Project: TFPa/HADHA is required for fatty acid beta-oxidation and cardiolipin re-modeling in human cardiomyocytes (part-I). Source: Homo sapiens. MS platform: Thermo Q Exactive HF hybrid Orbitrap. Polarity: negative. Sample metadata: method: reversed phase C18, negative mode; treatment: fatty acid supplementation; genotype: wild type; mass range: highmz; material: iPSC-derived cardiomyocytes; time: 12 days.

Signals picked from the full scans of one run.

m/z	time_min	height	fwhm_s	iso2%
1249.5949	0.65	8.8e4	2	32
1248.5973	0.65	1.8e4	2	-
1741.8072	0.65	1.5e4	2	-
1821.7153	0.65	1.5e4	2	-
1544.6865	0.65	1.4e4	2	-
1594.1624	0.65	1.3e4	2	-
1533.6931	0.66	1.8e4	2	-
1793.2787	0.66	1.3e4	2	-
1345.5915	0.66	4.9e4	2	76
1384.5440	0.66	4.5e4	2	-
1391.5350	0.66	4.1e4	2	-
1319.5085	0.66	4.1e4	2	-
1385.5280	0.66	3.9e4	2	-
1407.5010	0.66	3.1e4	2	41
1693.7656	0.66	2.5e4	2	-
1321.5176	0.66	2.5e4	2	-
1489.5073	0.66	2.4e4	2	76
1399.5050	0.66	2.1e4	2	-
1444.5671	0.66	2.0e4	2	101
1541.6784	0.66	2.0e4	2	-
1552.1691	0.66	2.0e4	2	-
1751.2869	0.66	2.0e4	2	-
1377.5277	0.66	1.9e4	2	-
1393.5448	0.66	1.8e4	2	-
1473.5425	0.66	1.7e4	2	-
1317.5065	0.66	1.7e4	2	-
1387.5354	0.66	1.4e4	2	-
1555.1772	0.66	1.4e4	2	-
1427.4982	0.66	1.3e4	2	-
1301.5372	0.66	8.3e4	2	44
1294.5191	0.66	4.8e4	2	67
1241.6076	0.66	4.1e4	2	35
1367.5719	0.66	3.7e4	2	108
1699.7708	0.66	3.1e4	2	66
1741.2978	0.66	2.7e4	2	-
1467.5274	0.66	2.6e4	2	49
1738.7228	0.66	2.6e4	2	-
1552.6689	0.66	1.8e4	2	-
1761.7846	0.66	1.6e4	2	70
1947.3944	0.66	1.5e4	2	-
1677.7908	0.66	1.5e4	1	60
1497.5011	0.66	1.5e4	2	-
1413.5148	0.66	1.5e4	2	-
1947.8989	0.66	1.5e4	2	-
1797.7455	0.66	1.4e4	2	-
1715.7413	0.66	3.6e4	2	63
1401.5027	0.66	1.4e4	2	87
1383.5408	0.67	5.3e4	2	-
1740.8051	0.67	3.3e4	2	-
1392.5387	0.67	3.3e4	2	-
1320.5110	0.67	3.1e4	2	-
1348.5795	0.67	3.0e4	2	-
1386.5233	0.67	2.8e4	2	-
1443.5647	0.67	2.6e4	2	-
1288.5816	0.67	2.6e4	2	-
1694.7680	0.67	2.4e4	2	23
1721.7550	0.67	2.2e4	2	66
1405.5174	0.67	1.6e4	2	-
1751.8055	0.67	1.6e4	2	-
1305.5650	0.67	1.6e4	2	-
1378.5319	0.67	1.5e4	2	58
1289.5101	0.67	1.4e4	2	-
1553.1713	0.67	1.4e4	2	-
1821.7049	0.67	1.3e4	2	74
1398.5098	0.67	1.3e4	2	-
1737.7194	0.67	2.3e4	2	-
1533.1929	0.67	1.9e4	2	-
1948.3973	0.67	1.6e4	2	-
1551.6676	0.67	1.4e4	2	-
1542.1794	0.67	1.6e4	2	-
1793.7811	0.67	1.6e4	2	-
1594.6612	0.67	1.5e4	2	62
1475.5200	0.67	1.3e4	2	-
1416.8343	1.20	3.6e4	2	36
1438.8160	1.20	4.2e4	2	33
1496.7749	1.20	1.3e4	2	57
1589.0475	1.67	1.4e4	2	73
1336.5931	2.44	3.1e4	3	-
1241.4222	2.44	1.4e4	3	-
1333.5911	2.45	8.5e4	2	-
1331.6109	2.45	6.5e4	2	-
1317.5958	2.45	2.1e4	2	38
1943.8637	2.45	2.0e4	3	99
1278.0148	3.11	2.0e4	2	47
1284.0317	3.11	1.7e4	2	-
1202.0293	3.12	1.4e4	2	43
1360.0180	3.12	2.1e4	2	-
1241.7317	3.12	1.5e4	2	28
1223.7654	3.34	3.0e4	2	36
1223.7650	3.46	2.6e4	2	33
1588.0148	3.59	2.2e4	1	55
1609.9966	3.59	3.0e4	2	45
1430.9134	3.63	1.7e4	2	49
1585.9932	3.63	2.2e4	2	-
1619.9544	3.63	2.0e4	2	91
1644.0072	3.63	1.7e4	2	57
1583.9773	3.63	1.5e4	2	-
1646.9740	3.64	1.6e4	2	67
1249.7081	3.67	9.1e4	2	27
1225.6639	3.67	3.7e4	2	56
